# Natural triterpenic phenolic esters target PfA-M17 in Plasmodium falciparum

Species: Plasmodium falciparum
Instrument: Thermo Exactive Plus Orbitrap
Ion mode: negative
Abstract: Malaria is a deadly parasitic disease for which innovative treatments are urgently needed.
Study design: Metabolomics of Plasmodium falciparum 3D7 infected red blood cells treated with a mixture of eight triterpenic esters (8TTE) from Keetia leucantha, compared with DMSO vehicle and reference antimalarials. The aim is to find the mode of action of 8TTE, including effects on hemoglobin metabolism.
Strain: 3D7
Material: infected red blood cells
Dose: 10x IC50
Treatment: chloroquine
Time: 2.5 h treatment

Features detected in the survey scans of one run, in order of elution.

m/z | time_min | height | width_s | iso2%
275.164 | 20.87 | 3.8e5 | 7 | -
295.238 | 20.88 | 5.0e5 | 6 | -
391.253 | 20.88 | 4.5e5 | 7 | -
766.535 | 20.89 | 3.2e6 | 85 | -
435.284 | 20.89 | 1.6e6 | 5 | 47
417.287 | 20.89 | 7.8e5 | 10 | -
305.211 | 20.89 | 6.6e5 | 8 | -
403.316 | 20.89 | 4.4e5 | 7 | -
347.269 | 20.89 | 4.1e5 | 12 | -
471.261 | 20.89 | 4.0e5 | 5 | -
381.311 | 20.90 | 7.0e5 | 21 | -
786.525 | 20.90 | 5.0e5 | 64 | -
436.316 | 20.90 | 4.5e5 | 20 | -
440.311 | 20.90 | 4.1e5 | 6 | -
440.347 | 20.90 | 3.7e5 | 16 | -
376.261 | 20.92 | 2.2e6 | 5 | -
461.321 | 20.92 | 1.0e6 | 8 | -
262.180 | 20.92 | 9.2e5 | 6 | -
369.310 | 20.92 | 8.6e5 | 21 | -
330.219 | 20.92 | 6.7e5 | 6 | -
267.195 | 20.92 | 4.4e5 | 10 | -
468.342 | 20.92 | 4.1e5 | 45 | -
340.284 | 20.92 | 4.1e5 | 6 | -
343.259 | 20.93 | 2.6e6 | 6 | -
483.378 | 20.93 | 1.7e6 | 5 | -
499.373 | 20.93 | 1.2e6 | 7 | -
429.368 | 20.93 | 6.6e5 | 6 | -
459.334 | 20.93 | 5.2e5 | 5 | -
568.503 | 20.94 | 1.7e6 | 17 | -
512.441 | 20.94 | 1.1e6 | 16 | -
455.383 | 20.94 | 1.0e6 | 8 | -
283.274 | 20.94 | 9.2e5 | 6 | -
475.329 | 20.94 | 6.9e5 | 5 | -
390.288 | 20.94 | 6.8e5 | 5 | -
294.242 | 20.94 | 6.5e5 | 7 | -
344.279 | 20.94 | 5.7e5 | 5 | -
382.295 | 20.94 | 5.3e5 | 10 | -
417.295 | 20.94 | 3.8e5 | 17 | -
353.316 | 20.95 | 7.9e5 | 6 | -
414.332 | 20.95 | 7.1e5 | 7 | -
378.246 | 20.95 | 5.0e5 | 5 | -
297.253 | 20.95 | 4.0e5 | 9 | -
325.183 | 20.96 | 1.7e6 | 7 | -
484.410 | 20.98 | 1.9e6 | 8 | -
405.310 | 20.98 | 1.0e6 | 7 | -
441.287 | 20.98 | 6.1e5 | 6 | -
252.232 | 20.98 | 5.6e5 | 5 | -
429.323 | 20.98 | 5.6e5 | 7 | -
569.507 | 20.98 | 5.4e5 | 19 | -
325.285 | 20.98 | 4.3e5 | 8 | -
460.366 | 20.98 | 4.2e5 | 7 | -
393.347 | 20.99 | 1.3e6 | 7 | -
496.373 | 20.99 | 8.2e5 | 8 | -
297.242 | 20.99 | 6.3e5 | 6 | -
472.329 | 20.99 | 6.3e5 | 6 | -
454.352 | 20.99 | 4.6e5 | 9 | -
436.352 | 20.99 | 4.0e5 | 9 | -
424.389 | 20.99 | 4.3e5 | 7 | -
477.367 | 21.00 | 7.1e5 | 25 | -
399.357 | 21.01 | 2.1e6 | 7 | -
319.226 | 21.01 | 1.0e6 | 7 | -
374.264 | 21.01 | 8.9e5 | 5 | -
448.305 | 21.01 | 6.8e5 | 5 | -
465.331 | 21.02 | 4.0e6 | 8 | 5
337.285 | 21.02 | 3.4e6 | 8 | -
373.261 | 21.03 | 1.6e6 | 7 | -
334.285 | 21.04 | 1.2e6 | 7 | -
596.571 | 21.04 | 6.4e5 | 8 | -
713.576 | 21.04 | 5.2e5 | 4 | -
323.232 | 21.04 | 3.9e5 | 7 | -
447.334 | 21.05 | 1.3e6 | 7 | 23
568.430 | 21.05 | 1.1e6 | 7 | -
457.363 | 21.05 | 1.0e6 | 8 | -
387.321 | 21.05 | 6.3e5 | 5 | -
367.295 | 21.06 | 1.9e6 | 5 | -
755.659 | 21.06 | 1.9e6 | 3 | 13
475.390 | 21.07 | 2.0e6 | 5 | -
484.373 | 21.07 | 5.7e5 | 11 | -
519.397 | 21.07 | 4.8e5 | 5 | -
474.394 | 21.07 | 4.3e5 | 5 | -
384.274 | 21.08 | 3.7e6 | 5 | -
499.337 | 21.08 | 5.2e5 | 7 | -
365.279 | 21.09 | 3.2e6 | 6 | -
445.318 | 21.09 | 1.0e6 | 9 | 23
324.253 | 21.09 | 8.7e5 | 6 | -
369.274 | 21.11 | 3.2e6 | 6 | -
263.164 | 21.11 | 3.0e6 | 7 | -
429.295 | 21.11 | 2.0e6 | 6 | -
384.253 | 21.11 | 9.8e5 | 5 | -
485.357 | 21.12 | 1.5e6 | 8 | -
409.342 | 21.12 | 1.2e6 | 14 | -
430.326 | 21.12 | 7.2e5 | 7 | -
444.342 | 21.12 | 4.6e5 | 8 | -
405.251 | 21.12 | 4.2e5 | 6 | -
442.363 | 21.12 | 3.9e5 | 8 | -
461.313 | 21.13 | 6.5e5 | 7 | -
498.353 | 21.13 | 5.4e5 | 7 | -
311.221 | 21.14 | 5.4e5 | 5 | -
272.222 | 21.15 | 3.4e6 | 5 | -
430.279 | 21.15 | 2.9e6 | 6 | -
428.336 | 21.15 | 9.0e5 | 5 | -
474.345 | 21.15 | 4.0e5 | 8 | -
376.261 | 21.15 | 3.3e6 | 5 | -
443.383 | 21.15 | 1.5e6 | 5 | -
470.366 | 21.15 | 1.4e6 | 12 | -
340.284 | 21.15 | 1.3e6 | 5 | -
345.274 | 21.15 | 9.7e5 | 6 | -
466.363 | 21.15 | 4.6e5 | 12 | -
320.222 | 21.15 | 4.0e5 | 8 | -
567.435 | 21.15 | 3.8e5 | 5 | -
455.311 | 21.16 | 1.1e6 | 11 | -
493.326 | 21.16 | 8.5e5 | 6 | -
375.264 | 21.16 | 3.7e5 | 6 | -
407.326 | 21.17 | 3.5e6 | 5 | -
443.303 | 21.17 | 1.6e6 | 5 | 27
413.337 | 21.18 | 2.3e6 | 6 | -
391.272 | 21.18 | 1.8e6 | 6 | 34
353.316 | 21.18 | 7.0e5 | 6 | -
495.378 | 21.18 | 6.6e5 | 7 | -
290.211 | 21.18 | 6.0e5 | 5 | -
389.293 | 21.18 | 4.1e5 | 5 | -
442.316 | 21.18 | 3.8e5 | 6 | -
486.389 | 21.19 | 1.5e6 | 26 | -
393.311 | 21.19 | 1.3e6 | 8 | -
399.358 | 21.19 | 1.3e6 | 6 | -
342.263 | 21.19 | 5.5e5 | 6 | -
321.253 | 21.19 | 4.3e5 | 7 | -
441.367 | 21.19 | 4.3e5 | 28 | -
368.327 | 21.20 | 2.3e6 | 7 | -
424.341 | 21.21 | 1.8e6 | 7 | -
368.279 | 21.21 | 1.1e6 | 12 | -
469.399 | 21.22 | 6.7e5 | 15 | -
470.358 | 21.22 | 6.5e5 | 8 | -
468.378 | 21.22 | 4.1e5 | 6 | -
344.279 | 21.23 | 4.4e5 | 5 | -
465.331 | 21.25 | 3.7e6 | 6 | 4
404.303 | 21.25 | 2.1e6 | 7 | -
399.285 | 21.25 | 1.9e6 | 7 | -
431.310 | 21.25 | 1.9e6 | 5 | -
371.290 | 21.25 | 1.8e6 | 6 | -
428.319 | 21.25 | 4.6e5 | 12 | -
425.300 | 21.26 | 3.3e6 | 6 | -
469.435 | 21.26 | 2.9e6 | 8 | 5
407.267 | 21.26 | 7.2e5 | 5 | 33
406.300 | 21.26 | 6.5e5 | 7 | 18
403.272 | 21.26 | 4.6e5 | 9 | -
672.185 | 21.26 | 4.0e5 | 10 | -
401.256 | 21.27 | 3.8e5 | 5 | -
632.170 | 21.28 | 3.7e6 | 10 | 8
646.185 | 21.28 | 3.2e6 | 8 | 9
290.175 | 21.28 | 7.4e5 | 5 | -
485.430 | 21.28 | 4.6e5 | 6 | -
378.336 | 21.28 | 4.2e5 | 8 | -
518.400 | 21.29 | 5.4e5 | 6 | -
474.394 | 21.30 | 1.4e6 | 6 | -
519.397 | 21.30 | 1.1e6 | 6 | -
827.753 | 21.30 | 8.3e5 | 5 | -
527.460 | 21.30 | 7.5e5 | 8 | -
339.198 | 21.30 | 6.3e5 | 6 | -
306.242 | 21.30 | 6.2e5 | 5 | -
542.451 | 21.30 | 4.5e5 | 12 | -
821.706 | 21.30 | 4.2e5 | 5 | -
346.238 | 21.31 | 1.3e6 | 6 | -
412.317 | 21.31 | 1.2e6 | 5 | 14
439.352 | 21.31 | 8.0e5 | 6 | -
837.700 | 21.31 | 7.4e5 | 5 | -
373.261 | 21.31 | 7.1e5 | 8 | -
423.321 | 21.31 | 3.8e6 | 7 | -
398.309 | 21.32 | 1.2e6 | 10 | -
507.378 | 21.32 | 4.4e5 | 8 | -
495.342 | 21.33 | 1.8e6 | 6 | -
392.275 | 21.34 | 1.7e6 | 2 | -
405.311 | 21.35 | 5.5e5 | 8 | -
640.524 | 21.35 | 5.3e5 | 7 | -
769.674 | 21.36 | 2.6e6 | 6 | 13
401.336 | 21.36 | 1.3e6 | 12 | -
316.227 | 21.36 | 4.0e5 | 11 | -
424.352 | 21.37 | 5.1e5 | 6 | -
339.300 | 21.38 | 1.1e6 | 9 | -
395.326 | 21.38 | 4.4e5 | 8 | -
399.321 | 21.39 | 2.6e6 | 7 | -
356.293 | 21.39 | 4.6e5 | 5 | -
582.446 | 21.40 | 4.1e6 | 5 | 7
286.237 | 21.40 | 1.4e6 | 5 | -
481.362 | 21.40 | 1.2e6 | 11 | -
473.321 | 21.40 | 1.2e6 | 5 | -
418.289 | 21.40 | 1.1e6 | 6 | -
445.326 | 21.40 | 1.1e6 | 6 | -
297.253 | 21.40 | 7.7e5 | 6 | -
747.515 | 21.40 | 7.0e5 | 41 | -
642.539 | 21.40 | 7.0e5 | 3 | -
515.404 | 21.40 | 6.2e5 | 5 | -
360.274 | 21.40 | 6.1e5 | 6 | -
497.393 | 21.40 | 5.8e5 | 6 | -
529.383 | 21.40 | 5.6e5 | 6 | -
459.342 | 21.40 | 5.5e5 | 5 | -
711.597 | 21.40 | 5.1e5 | 4 | -
295.237 | 21.40 | 4.8e5 | 6 | -
336.253 | 21.40 | 4.1e5 | 11 | -
777.607 | 21.40 | 3.8e5 | 3 | -
810.525 | 21.41 | 6.7e5 | 62 | -
349.248 | 21.41 | 5.1e5 | 6 | -
346.258 | 21.43 | 7.3e5 | 7 | -
427.370 | 21.43 | 5.8e5 | 4 | -
355.283 | 21.43 | 5.7e5 | 6 | -
423.357 | 21.44 | 6.8e5 | 6 | -
411.358 | 21.45 | 2.9e6 | 7 | -
488.409 | 21.46 | 3.2e6 | 6 | -
383.290 | 21.46 | 1.1e6 | 6 | -
386.290 | 21.46 | 6.7e5 | 11 | -
503.421 | 21.46 | 6.1e5 | 5 | -
851.752 | 21.46 | 5.6e5 | 4 | -
459.334 | 21.46 | 5.3e5 | 4 | 26
823.758 | 21.46 | 5.0e5 | 5 | -
479.383 | 21.46 | 4.5e5 | 10 | -
509.391 | 21.46 | 3.8e5 | 7 | -
855.783 | 21.46 | 3.3e6 | 4 | 16
533.412 | 21.46 | 2.1e6 | 7 | -
532.416 | 21.46 | 1.1e6 | 6 | -
839.752 | 21.46 | 8.7e5 | 6 | -
441.403 | 21.47 | 3.8e5 | 6 | -
471.342 | 21.49 | 7.7e5 | 7 | -
384.253 | 21.49 | 7.4e5 | 5 | -
272.222 | 21.50 | 1.2e6 | 5 | -
370.258 | 21.50 | 5.0e5 | 6 | -
460.352 | 21.50 | 4.1e5 | 7 | -
447.334 | 21.51 | 1.2e6 | 10 | 23
471.378 | 21.52 | 2.7e6 | 7 | 4
373.269 | 21.52 | 1.2e6 | 5 | 10
338.269 | 21.52 | 1.2e6 | 6 | -
266.211 | 21.52 | 6.9e5 | 6 | -
492.403 | 21.52 | 4.6e5 | 13 | -
397.342 | 21.53 | 8.2e5 | 7 | -
379.295 | 21.53 | 7.8e5 | 7 | -
269.247 | 21.53 | 6.1e5 | 8 | -
526.456 | 21.54 | 2.4e6 | 11 | 6
337.285 | 21.56 | 1.9e6 | 6 | -
459.306 | 21.57 | 5.3e5 | 6 | -
462.368 | 21.57 | 5.3e5 | 5 | -
518.400 | 21.57 | 4.7e5 | 6 | -
827.754 | 21.57 | 3.9e5 | 4 | -
475.390 | 21.58 | 4.0e6 | 5 | 4
519.397 | 21.58 | 1.2e6 | 5 | -
474.394 | 21.58 | 9.9e5 | 5 | -
435.321 | 21.58 | 7.9e5 | 6 | -
837.737 | 21.58 | 4.2e5 | 4 | -
428.311 | 21.59 | 4.1e6 | 5 | 3
423.357 | 21.59 | 1.1e6 | 5 | -
459.334 | 21.59 | 8.0e5 | 6 | 30
455.420 | 21.60 | 1.8e6 | 5 | -
408.358 | 21.62 | 6.1e5 | 6 | -
421.378 | 21.62 | 4.6e5 | 6 | -
324.253 | 21.63 | 2.9e6 | 5 | -
481.399 | 21.63 | 2.8e6 | 7 | 4
334.237 | 21.63 | 1.8e6 | 5 | -
468.379 | 21.63 | 1.5e6 | 6 | -
442.363 | 21.63 | 7.6e5 | 6 | -
444.334 | 21.63 | 5.7e5 | 6 | -
372.310 | 21.63 | 4.0e5 | 6 | -
417.331 | 21.63 | 1.2e6 | 7 | -
427.316 | 21.63 | 6.1e5 | 13 | -
529.339 | 21.63 | 3.8e5 | 6 | -
357.311 | 21.64 | 3.4e6 | 6 | -
385.342 | 21.64 | 1.9e6 | 6 | -
414.312 | 21.66 | 6.5e5 | 6 | -
378.336 | 21.67 | 2.0e6 | 7 | -
299.269 | 21.67 | 1.5e6 | 17 | -
365.279 | 21.67 | 4.6e5 | 7 | -
422.337 | 21.68 | 3.9e5 | 8 | -
359.290 | 21.69 | 2.6e6 | 18 | -
385.306 | 21.69 | 1.1e6 | 6 | -
382.295 | 21.69 | 9.9e5 | 7 | -
354.264 | 21.69 | 7.0e5 | 6 | -
426.332 | 21.69 | 5.6e5 | 7 | -
343.295 | 21.70 | 5.9e5 | 6 | -
521.394 | 21.71 | 1.6e6 | 6 | 5
484.374 | 21.71 | 9.7e5 | 6 | -
537.389 | 21.71 | 4.4e5 | 10 | -
368.290 | 21.72 | 3.9e5 | 5 | -
469.399 | 21.75 | 1.1e6 | 6 | -
434.289 | 21.75 | 4.7e5 | 7 | -
406.342 | 21.76 | 1.0e6 | 9 | -
397.342 | 21.76 | 8.9e5 | 7 | -
386.290 | 21.76 | 5.3e5 | 7 | -
528.472 | 21.78 | 8.3e5 | 6 | -
485.357 | 21.79 | 2.5e6 | 5 | 5
455.347 | 21.79 | 1.1e6 | 7 | -
483.378 | 21.80 | 1.7e6 | 7 | -
415.352 | 21.81 | 3.7e6 | 7 | -
317.211 | 21.81 | 9.1e5 | 11 | -
498.352 | 21.81 | 7.9e5 | 7 | -
853.732 | 21.82 | 4.5e5 | 5 | -
338.269 | 21.83 | 5.1e5 | 6 | -
488.409 | 21.84 | 3.6e6 | 6 | -
503.421 | 21.84 | 5.8e5 | 5 | -
509.391 | 21.84 | 4.3e5 | 7 | -
533.412 | 21.85 | 2.7e6 | 7 | 4
765.680 | 21.85 | 2.0e6 | 4 | 13
373.261 | 21.85 | 5.0e5 | 5 | -
463.365 | 21.85 | 4.9e5 | 6 | 25
387.321 | 21.85 | 4.3e5 | 7 | -
783.690 | 21.86 | 2.6e6 | 4 | 13
532.416 | 21.86 | 1.4e6 | 7 | -
582.446 | 21.86 | 6.4e5 | 7 | -
380.279 | 21.86 | 4.9e5 | 7 | -
654.539 | 21.86 | 4.2e5 | 7 | -
484.410 | 21.87 | 5.2e5 | 18 | -
354.263 | 21.87 | 4.5e5 | 6 | -
449.336 | 21.88 | 1.3e6 | 6 | -
443.346 | 21.88 | 7.2e5 | 7 | -
445.326 | 21.89 | 8.6e5 | 7 | -
457.399 | 21.89 | 8.5e5 | 14 | -
318.242 | 21.89 | 4.2e5 | 5 | -
397.378 | 21.89 | 4.1e5 | 10 | -
455.420 | 21.90 | 6.8e5 | 6 | -
433.354 | 21.90 | 4.2e5 | 8 | -
340.284 | 21.90 | 4.2e5 | 6 | -
337.285 | 21.91 | 1.7e6 | 9 | -
432.382 | 21.91 | 1.6e6 | 11 | -
370.258 | 21.91 | 1.0e6 | 5 | -
414.285 | 21.91 | 5.0e5 | 6 | -
369.311 | 21.91 | 4.2e5 | 6 | -
429.331 | 21.92 | 7.2e5 | 7 | -
405.287 | 21.92 | 4.6e5 | 6 | -
497.394 | 21.93 | 9.2e5 | 7 | -
568.503 | 21.94 | 1.3e6 | 12 | 6
444.342 | 21.94 | 5.5e5 | 6 | -
395.290 | 21.94 | 5.3e5 | 9 | -
386.269 | 21.94 | 5.0e5 | 6 | -
481.399 | 21.95 | 2.7e6 | 7 | 5
466.363 | 21.95 | 1.1e6 | 5 | -
335.269 | 21.96 | 4.5e5 | 14 | -
439.388 | 21.96 | 4.1e5 | 11 | -
427.316 | 21.97 | 5.2e5 | 14 | -
373.306 | 21.99 | 5.2e5 | 6 | -
378.336 | 22.00 | 2.9e6 | 7 | -
299.200 | 22.00 | 5.0e5 | 5 | -
466.388 | 22.00 | 4.9e5 | 7 | -
441.404 | 22.00 | 4.1e5 | 13 | -
414.313 | 22.01 | 1.7e6 | 6 | -
416.310 | 22.01 | 5.3e5 | 6 | -
468.379 | 22.01 | 4.6e5 | 10 | -
469.399 | 22.02 | 5.2e5 | 7 | -
385.342 | 22.03 | 4.9e5 | 7 | -
387.321 | 22.04 | 8.6e5 | 14 | -
326.269 | 22.05 | 5.8e5 | 6 | -
351.300 | 22.05 | 5.0e5 | 6 | -
458.350 | 22.07 | 5.1e5 | 6 | 37
454.352 | 22.07 | 4.9e5 | 6 | -
495.342 | 22.07 | 4.1e5 | 6 | -
482.394 | 22.08 | 5.8e5 | 7 | -
469.436 | 22.09 | 1.1e6 | 5 | -
396.347 | 22.10 | 3.3e6 | 15 | 4
372.253 | 22.13 | 8.1e5 | 5 | -
393.347 | 22.13 | 6.2e5 | 14 | -
526.457 | 22.14 | 8.5e5 | 7 | -
357.311 | 22.15 | 1.0e6 | 10 | -
341.279 | 22.15 | 4.4e5 | 7 | -
388.284 | 22.21 | 4.7e5 | 6 | -
415.352 | 22.21 | 4.7e5 | 9 | -
448.305 | 22.22 | 2.2e6 | 6 | 4
436.389 | 22.23 | 4.6e5 | 7 | -
253.216 | 22.26 | 5.5e5 | 7 | -
323.269 | 22.31 | 1.2e6 | 9 | -
468.331 | 22.32 | 8.8e5 | 7 | -
466.363 | 22.33 | 9.2e5 | 6 | -
386.290 | 22.33 | 4.4e5 | 7 | -
469.363 | 22.34 | 3.0e6 | 6 | 5
445.319 | 22.34 | 8.3e5 | 6 | 26
409.342 | 22.34 | 5.0e5 | 8 | 14
328.284 | 22.34 | 4.5e5 | 6 | -
447.334 | 22.35 | 2.8e6 | 7 | 30
471.378 | 22.35 | 2.7e6 | 7 | 4
339.300 | 22.35 | 1.2e6 | 7 | -
283.238 | 22.35 | 7.7e5 | 7 | -
469.399 | 22.35 | 7.1e5 | 6 | -
638.509 | 22.35 | 5.2e5 | 7 | -
426.321 | 22.36 | 5.8e5 | 6 | -
400.305 | 22.37 | 2.9e6 | 6 | 4
401.337 | 22.41 | 6.9e5 | 6 | -
470.431 | 22.42 | 5.2e5 | 8 | -
537.389 | 22.43 | 6.3e5 | 8 | -
569.426 | 22.44 | 4.5e5 | 6 | -
455.420 | 22.45 | 9.9e5 | 6 | -
